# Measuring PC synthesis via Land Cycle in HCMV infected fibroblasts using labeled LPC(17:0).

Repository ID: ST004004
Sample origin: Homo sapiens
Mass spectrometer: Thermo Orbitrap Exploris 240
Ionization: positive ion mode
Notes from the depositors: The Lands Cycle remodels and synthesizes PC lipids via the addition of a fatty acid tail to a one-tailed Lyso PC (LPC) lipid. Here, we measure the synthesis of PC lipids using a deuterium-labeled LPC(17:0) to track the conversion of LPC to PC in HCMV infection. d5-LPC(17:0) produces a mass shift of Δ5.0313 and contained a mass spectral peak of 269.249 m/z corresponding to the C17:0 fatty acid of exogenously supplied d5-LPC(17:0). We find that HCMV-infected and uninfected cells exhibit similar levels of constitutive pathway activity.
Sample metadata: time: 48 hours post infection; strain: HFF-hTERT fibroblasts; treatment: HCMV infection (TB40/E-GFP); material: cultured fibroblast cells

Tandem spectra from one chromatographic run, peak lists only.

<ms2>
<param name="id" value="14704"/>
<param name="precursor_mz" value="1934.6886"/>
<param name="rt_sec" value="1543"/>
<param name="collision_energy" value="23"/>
<mz>168.1835 259.8183 279.5252 305.5629 404.7989 442.8738 486.8669 553.8885 636.2579 861.4297 1377.1649</mz>
<i>854 834 792 767 915 785 829 731 839 767 1000</i>
</ms2>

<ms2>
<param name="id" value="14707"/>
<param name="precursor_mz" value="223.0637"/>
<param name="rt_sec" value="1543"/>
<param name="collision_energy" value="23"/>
<mz>56.0588 158.1228 166.1783 186.2043 223.0634</mz>
<i>136 124 137 141 1000</i>
</ms2>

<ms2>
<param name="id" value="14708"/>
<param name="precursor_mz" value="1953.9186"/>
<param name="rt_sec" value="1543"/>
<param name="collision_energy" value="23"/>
<mz>173.3688 177.6250 184.7049 240.7697 291.6447 293.6868 659.5919 1244.5514 1379.4557 1448.0243 1776.8579</mz>
<i>793 865 742 875 876 946 766 838 1000 998 981</i>
</ms2>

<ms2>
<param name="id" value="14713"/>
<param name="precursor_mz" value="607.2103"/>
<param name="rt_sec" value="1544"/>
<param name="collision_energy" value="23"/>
<mz>71.0172 102.8663 114.8513 127.8309 162.8421 342.4081</mz>
<i>802 863 812 879 1000 970</i>
</ms2>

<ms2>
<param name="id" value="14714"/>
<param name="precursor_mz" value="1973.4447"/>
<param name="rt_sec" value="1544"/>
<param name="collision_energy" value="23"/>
<mz>166.5968 202.0099 207.2689 319.3875 346.5651 348.5689 426.7476 680.2609 823.4673</mz>
<i>717 719 835 715 730 754 1000 918 897</i>
</ms2>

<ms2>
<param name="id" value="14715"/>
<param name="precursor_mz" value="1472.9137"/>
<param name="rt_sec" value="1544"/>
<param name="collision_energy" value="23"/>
<mz>163.0188 203.0851 557.7661 1112.7115 1379.1768</mz>
<i>194 1000 222 226 216</i>
</ms2>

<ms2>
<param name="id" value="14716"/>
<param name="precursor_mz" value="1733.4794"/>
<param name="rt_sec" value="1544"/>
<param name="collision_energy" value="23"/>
<mz>330.0520 634.7200 955.0544 1364.9292 1528.6215</mz>
<i>944 855 1000 992 920</i>
</ms2>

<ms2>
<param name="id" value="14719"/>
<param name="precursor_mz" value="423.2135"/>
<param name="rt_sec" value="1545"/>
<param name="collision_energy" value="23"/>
<mz>93.0637 152.1705 152.9767 154.8928 423.2142</mz>
<i>78 93 75 87 1000</i>
</ms2>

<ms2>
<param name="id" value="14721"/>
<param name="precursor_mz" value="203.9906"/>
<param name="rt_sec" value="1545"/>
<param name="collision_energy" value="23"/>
<mz>49.9567 50.0328 88.9780 203.9903</mz>
<i>105 107 141 1000</i>
</ms2>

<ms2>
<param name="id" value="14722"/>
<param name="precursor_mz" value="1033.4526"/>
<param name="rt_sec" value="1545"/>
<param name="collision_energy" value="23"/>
<mz>107.9666 475.8367 597.2405 666.4106 845.5919</mz>
<i>827 958 979 1000 781</i>
</ms2>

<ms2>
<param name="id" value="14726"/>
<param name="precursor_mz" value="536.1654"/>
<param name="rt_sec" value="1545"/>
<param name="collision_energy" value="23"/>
<mz>98.8999 281.0514 299.0618 371.3195 415.0367 503.1073</mz>
<i>240 250 1000 260 443 569</i>
</ms2>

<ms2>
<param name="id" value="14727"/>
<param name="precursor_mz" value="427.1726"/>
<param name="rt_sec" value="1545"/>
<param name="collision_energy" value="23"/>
<mz>76.0969 171.1946 223.7723 427.1722</mz>
<i>161 171 146 1000</i>
</ms2>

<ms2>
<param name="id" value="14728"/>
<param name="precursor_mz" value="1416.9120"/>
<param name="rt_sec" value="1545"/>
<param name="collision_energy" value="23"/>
<mz>223.8021 231.0656 809.3745 972.8982 1047.1489 1117.0411</mz>
<i>977 894 961 877 1000 940</i>
</ms2>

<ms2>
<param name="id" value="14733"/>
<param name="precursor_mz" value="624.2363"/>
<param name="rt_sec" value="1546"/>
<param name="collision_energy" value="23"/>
<mz>67.0965 115.8375 157.9800 254.9408 312.9694 539.8706 588.1621</mz>
<i>856 812 974 932 833 832 1000</i>
</ms2>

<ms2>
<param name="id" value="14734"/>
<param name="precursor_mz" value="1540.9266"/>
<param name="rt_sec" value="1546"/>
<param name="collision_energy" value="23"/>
<mz>167.8004 181.4645 196.2772 198.1914 254.4842 294.1923 361.8861 642.6769 900.5927</mz>
<i>822 788 946 824 964 887 853 783 1000</i>
</ms2>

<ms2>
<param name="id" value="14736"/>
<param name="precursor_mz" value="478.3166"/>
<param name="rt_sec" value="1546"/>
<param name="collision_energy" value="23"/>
<mz>55.6192 62.3409 74.1129 75.4183 112.1689 130.5157 138.3639 157.0987 191.0968 213.0883 232.4215</mz>
<i>843 1000 795 895 692 743 783 717 840 819 783</i>
</ms2>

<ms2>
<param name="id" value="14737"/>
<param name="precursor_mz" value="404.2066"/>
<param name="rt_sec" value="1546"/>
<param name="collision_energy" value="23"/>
<mz>70.9143 135.0808 216.7459 219.8477 246.9892</mz>
<i>855 952 948 971 1000</i>
</ms2>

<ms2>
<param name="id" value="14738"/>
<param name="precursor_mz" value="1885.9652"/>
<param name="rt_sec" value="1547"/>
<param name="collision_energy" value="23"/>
<mz>180.4343 219.3782 224.7464 343.2460 405.9543 597.5719 830.0153 850.0627 1233.1879 1318.6696</mz>
<i>841 903 828 809 794 865 948 1000 924 950</i>
</ms2>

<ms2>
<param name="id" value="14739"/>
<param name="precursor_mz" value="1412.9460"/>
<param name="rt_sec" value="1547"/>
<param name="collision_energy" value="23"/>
<mz>177.7846 495.1861 546.1061 746.6071</mz>
<i>957 994 884 1000</i>
</ms2>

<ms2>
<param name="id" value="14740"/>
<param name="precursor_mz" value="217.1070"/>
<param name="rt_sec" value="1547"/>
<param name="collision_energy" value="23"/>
<mz>202.0657 217.1069</mz>
<i>268 1000</i>
</ms2>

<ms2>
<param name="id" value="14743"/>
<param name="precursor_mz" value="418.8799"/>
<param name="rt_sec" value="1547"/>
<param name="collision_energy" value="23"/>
<mz>59.3538 65.7498 86.1492 113.6270 128.0889 174.0939 183.3918 196.5912 203.5597</mz>
<i>808 856 813 1000 881 949 824 865 783</i>
</ms2>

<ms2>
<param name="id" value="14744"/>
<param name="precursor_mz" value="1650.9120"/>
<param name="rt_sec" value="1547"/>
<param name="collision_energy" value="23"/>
<mz>161.1213 228.1413 687.7838 1612.5547</mz>
<i>800 768 739 1000</i>
</ms2>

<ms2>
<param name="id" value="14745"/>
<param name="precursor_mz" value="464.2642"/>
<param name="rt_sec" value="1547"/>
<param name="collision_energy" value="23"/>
<mz>52.6930 54.4022 58.7249 66.8349 66.9979 67.2934 153.0086 266.1433</mz>
<i>849 882 823 856 799 1000 884 844</i>
</ms2>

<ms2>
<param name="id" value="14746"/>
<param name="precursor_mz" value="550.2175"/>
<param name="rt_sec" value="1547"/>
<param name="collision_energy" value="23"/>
<mz>65.0364 67.8836 216.1098 232.1732 340.1895 448.0794 478.3508 529.7298</mz>
<i>773 863 823 875 725 1000 887 929</i>
</ms2>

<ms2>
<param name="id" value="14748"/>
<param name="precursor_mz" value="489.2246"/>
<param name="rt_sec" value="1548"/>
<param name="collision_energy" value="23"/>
<mz>58.0488 60.0221 85.8709 94.0962 122.1597 185.9288 208.7790 310.1131 418.9938 489.2254</mz>
<i>65 59 62 69 63 63 69 60 74 1000</i>
</ms2>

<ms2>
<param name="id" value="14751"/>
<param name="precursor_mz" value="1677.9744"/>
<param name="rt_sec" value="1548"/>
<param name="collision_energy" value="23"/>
<mz>188.5014 189.0385 203.0697 218.4594 261.0298 304.2023 307.8306 351.8773 444.0466 604.4549 1608.8800</mz>
<i>719 709 720 803 899 802 854 720 745 826 1000</i>
</ms2>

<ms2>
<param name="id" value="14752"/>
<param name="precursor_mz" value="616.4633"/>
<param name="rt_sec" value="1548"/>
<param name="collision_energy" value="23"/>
<mz>76.0347 84.9242 181.1039 312.7833 321.8273 474.0445 475.5097</mz>
<i>964 957 843 1000 922 914 988</i>
</ms2>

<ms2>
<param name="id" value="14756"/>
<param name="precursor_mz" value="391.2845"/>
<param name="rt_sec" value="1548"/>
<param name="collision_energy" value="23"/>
<mz>68.0967 150.1980 154.8857 167.8131 329.7596 342.6622</mz>
<i>952 1000 923 978 976 964</i>
</ms2>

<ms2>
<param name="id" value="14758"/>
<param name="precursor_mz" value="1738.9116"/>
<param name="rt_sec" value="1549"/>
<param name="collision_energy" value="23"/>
<mz>516.5214 563.8449 645.2046 893.3368</mz>
<i>792 770 776 1000</i>
</ms2>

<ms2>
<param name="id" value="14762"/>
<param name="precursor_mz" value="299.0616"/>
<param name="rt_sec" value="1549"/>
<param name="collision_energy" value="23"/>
<mz>83.9821 203.0699 281.0530</mz>
<i>652 797 1000</i>
</ms2>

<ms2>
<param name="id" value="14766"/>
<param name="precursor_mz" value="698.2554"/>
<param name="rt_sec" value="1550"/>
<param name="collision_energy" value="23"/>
<mz>184.8409 239.0954 266.1800 270.9723 295.1032 369.1213 653.5400</mz>
<i>276 600 320 298 1000 702 307</i>
</ms2>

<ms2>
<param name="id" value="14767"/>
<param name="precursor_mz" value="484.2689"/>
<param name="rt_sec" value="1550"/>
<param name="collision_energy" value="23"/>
<mz>88.0736 232.1565 313.7340 431.0424 484.2751</mz>
<i>292 340 318 322 1000</i>
</ms2>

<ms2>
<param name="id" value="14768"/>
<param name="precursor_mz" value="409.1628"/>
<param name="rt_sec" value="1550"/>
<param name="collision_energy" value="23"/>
<mz>57.9935 65.0517 127.0089 207.2041 263.1498 266.8423 409.1621</mz>
<i>293 278 276 323 264 295 1000</i>
</ms2>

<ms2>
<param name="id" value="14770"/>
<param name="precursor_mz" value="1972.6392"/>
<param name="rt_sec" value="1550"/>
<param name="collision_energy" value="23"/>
<mz>158.4398 202.0886 245.3400 256.3981 344.3214 445.7598 770.9969 918.8917 941.7997 1956.3394</mz>
<i>588 1000 572 565 483 550 548 651 558 573</i>
</ms2>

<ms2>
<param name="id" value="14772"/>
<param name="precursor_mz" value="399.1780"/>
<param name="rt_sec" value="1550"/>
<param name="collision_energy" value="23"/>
<mz>98.8684 123.8407 198.8157 372.8502 399.1777</mz>
<i>25 30 29 23 1000</i>
</ms2>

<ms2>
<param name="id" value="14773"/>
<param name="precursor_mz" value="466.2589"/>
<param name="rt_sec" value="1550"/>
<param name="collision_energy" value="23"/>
<mz>50.0753 122.9753 155.0032 326.1398 366.6776</mz>
<i>762 857 948 1000 904</i>
</ms2>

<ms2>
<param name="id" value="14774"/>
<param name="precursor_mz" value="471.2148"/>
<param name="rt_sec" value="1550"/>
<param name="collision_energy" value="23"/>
<mz>50.2463 52.6676 65.4872 73.1575 75.1376 141.7083 168.8831 239.3127 449.9055 471.2141</mz>
<i>202 194 191 206 162 207 168 173 179 1000</i>
</ms2>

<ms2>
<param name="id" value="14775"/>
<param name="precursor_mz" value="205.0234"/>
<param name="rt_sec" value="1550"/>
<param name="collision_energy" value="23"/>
<mz>46.0684 88.9782 134.8695 152.0518 205.0231</mz>
<i>82 161 104 89 1000</i>
</ms2>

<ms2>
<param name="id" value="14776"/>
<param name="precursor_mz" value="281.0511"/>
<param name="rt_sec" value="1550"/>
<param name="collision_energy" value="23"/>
<mz>51.8991 85.0683 96.9045 281.0508</mz>
<i>464 404 481 1000</i>
</ms2>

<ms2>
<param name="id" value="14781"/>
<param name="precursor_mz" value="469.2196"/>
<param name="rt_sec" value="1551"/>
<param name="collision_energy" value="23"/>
<mz>51.3360 57.4123 57.5395 57.9177 63.6920 75.6591 89.8460 90.4833 148.3629 163.5786 260.6232 268.4831 323.4584 356.2250 469.2191</mz>
<i>230 237 253 195 224 226 252 238 209 249 221 199 244 224 1000</i>
</ms2>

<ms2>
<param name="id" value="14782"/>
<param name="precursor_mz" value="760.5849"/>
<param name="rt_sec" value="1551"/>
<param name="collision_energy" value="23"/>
<mz>149.0447 239.0954 281.0513 299.0619 300.0633 301.0585 355.0705 357.0691 359.0297 415.0377 416.0389 417.0349 429.0894 430.0904 431.0873 504.1087 505.1062 506.1072</mz>
<i>210 242 316 1000 270 536 279 263 301 233 194 320 212 285 605 212 598 194</i>
</ms2>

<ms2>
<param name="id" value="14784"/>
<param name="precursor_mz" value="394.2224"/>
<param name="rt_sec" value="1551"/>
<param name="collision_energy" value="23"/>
<mz>56.0882 60.9379 63.9037 70.9297 77.0605 84.9792 108.9178 298.0655 337.7282 368.4245</mz>
<i>706 866 727 720 760 1000 748 694 777 745</i>
</ms2>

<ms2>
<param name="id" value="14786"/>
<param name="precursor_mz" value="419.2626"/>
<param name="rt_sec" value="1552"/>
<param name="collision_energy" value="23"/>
<mz>53.3920 56.8215 58.8933 62.3840 66.4105 78.3574 78.3608 119.2234 134.2636 141.9772 178.8927</mz>
<i>743 853 765 752 825 730 812 860 734 1000 845</i>
</ms2>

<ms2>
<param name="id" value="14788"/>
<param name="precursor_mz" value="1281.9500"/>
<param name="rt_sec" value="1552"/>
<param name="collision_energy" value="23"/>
<mz>231.9543 274.0998 520.8528 601.3530 800.8190</mz>
<i>931 848 1000 919 974</i>
</ms2>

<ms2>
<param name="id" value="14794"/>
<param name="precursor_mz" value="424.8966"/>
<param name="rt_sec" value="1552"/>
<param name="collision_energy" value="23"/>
<mz>204.8334 217.2392 245.9092 320.9949 400.6963</mz>
<i>822 888 750 952 1000</i>
</ms2>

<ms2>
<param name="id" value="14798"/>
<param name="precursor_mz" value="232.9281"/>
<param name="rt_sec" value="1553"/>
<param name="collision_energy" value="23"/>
<mz>181.8682 186.9715 202.9249</mz>
<i>954 1000 742</i>
</ms2>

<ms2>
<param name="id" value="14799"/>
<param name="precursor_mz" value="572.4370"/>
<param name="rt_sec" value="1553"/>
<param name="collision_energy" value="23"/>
<mz>99.0043 125.1049 135.1163 459.2210 474.2538 535.3409</mz>
<i>933 857 950 911 1000 810</i>
</ms2>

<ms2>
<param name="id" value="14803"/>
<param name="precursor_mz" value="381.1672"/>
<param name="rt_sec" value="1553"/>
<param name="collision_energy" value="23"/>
<mz>57.8609 62.3465 101.1581 166.6479 220.1966 248.7370 381.1671</mz>
<i>64 65 73 68 64 62 1000</i>
</ms2>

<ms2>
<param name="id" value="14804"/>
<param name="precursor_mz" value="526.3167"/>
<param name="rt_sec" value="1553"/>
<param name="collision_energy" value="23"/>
<mz>56.7438 63.3051 64.7856 68.5702 72.1160 77.7268 90.9088 125.7585 131.5497 134.5089 137.7281 157.8927 158.6156 194.4859 214.3145 280.2374 336.6390</mz>
<i>838 752 759 798 740 753 735 786 833 751 750 781 819 920 836 1000 763</i>
</ms2>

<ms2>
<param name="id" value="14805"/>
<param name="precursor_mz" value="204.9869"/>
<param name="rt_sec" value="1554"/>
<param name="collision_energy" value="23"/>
<mz>88.9783 146.0435 204.9870</mz>
<i>283 95 1000</i>
</ms2>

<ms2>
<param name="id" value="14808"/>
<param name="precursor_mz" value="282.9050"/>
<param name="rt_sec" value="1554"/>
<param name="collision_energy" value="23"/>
<mz>90.0833 107.8624 116.1094 248.8435</mz>
<i>1000 874 905 962</i>
</ms2>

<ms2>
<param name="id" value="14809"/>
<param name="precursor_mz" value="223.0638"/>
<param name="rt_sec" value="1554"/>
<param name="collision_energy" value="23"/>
<mz>56.9174 133.9234 173.0269 191.1180 208.9532 212.1084 223.0636</mz>
<i>140 115 115 126 116 126 1000</i>
</ms2>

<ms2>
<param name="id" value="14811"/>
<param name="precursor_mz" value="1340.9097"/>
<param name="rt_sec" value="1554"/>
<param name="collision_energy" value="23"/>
<mz>349.2212 350.2026 368.1872 683.1103 776.6899 783.6831 785.1227 851.1146</mz>
<i>871 931 903 948 1000 901 846 850</i>
</ms2>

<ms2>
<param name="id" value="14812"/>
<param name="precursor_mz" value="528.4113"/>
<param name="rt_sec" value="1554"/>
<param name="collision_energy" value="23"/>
<mz>142.0013 162.9257 252.0503 342.3379</mz>
<i>910 753 818 1000</i>
</ms2>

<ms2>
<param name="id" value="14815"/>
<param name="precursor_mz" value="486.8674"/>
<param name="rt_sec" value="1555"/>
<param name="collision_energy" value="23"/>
<mz>56.6418 65.4901 65.6392 79.2385 79.5639 182.5262 211.4870 267.9764 322.6030 370.0430 469.1823</mz>
<i>964 844 869 967 869 989 844 1000 983 976 884</i>
</ms2>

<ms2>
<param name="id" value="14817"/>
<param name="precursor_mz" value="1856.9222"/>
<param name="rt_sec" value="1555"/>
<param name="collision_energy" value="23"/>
<mz>202.0888 297.8104 372.7327 381.7499 384.8229 390.6646 491.6737 557.6302 768.6726 1271.2738 1748.9709 1845.0602</mz>
<i>1000 515 556 543 602 523 515 612 608 772 637 630</i>
</ms2>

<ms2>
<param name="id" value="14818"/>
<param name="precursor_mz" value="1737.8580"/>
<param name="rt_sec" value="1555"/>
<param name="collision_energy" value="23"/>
<mz>161.7683 202.0888 206.1599 246.6435 284.4470 307.1703 327.5808 478.5022 626.1325 657.6824 908.1954 1082.4728 1260.2452 1271.2247 1273.8436</mz>
<i>641 1000 484 613 570 479 612 556 611 538 519 588 579 586 589</i>
</ms2>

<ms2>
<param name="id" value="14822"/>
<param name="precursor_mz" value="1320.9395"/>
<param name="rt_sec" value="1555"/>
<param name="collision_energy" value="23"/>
<mz>171.1454 202.0887 218.8223 243.8893</mz>
<i>646 1000 541 542</i>
</ms2>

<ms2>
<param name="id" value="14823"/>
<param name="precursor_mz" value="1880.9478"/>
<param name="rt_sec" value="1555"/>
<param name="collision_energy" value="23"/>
<mz>191.5235 202.0657 202.0887 216.8611 244.1125 306.3636 306.3867 325.7867 368.7314 418.9054 474.0369 1026.9995 1863.9478</mz>
<i>614 826 1000 546 564 519 495 562 564 543 646 653 636</i>
</ms2>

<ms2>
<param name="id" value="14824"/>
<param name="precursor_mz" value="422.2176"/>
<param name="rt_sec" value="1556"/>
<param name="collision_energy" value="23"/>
<mz>81.1079 234.8929 315.2271 331.2214</mz>
<i>770 1000 797 893</i>
</ms2>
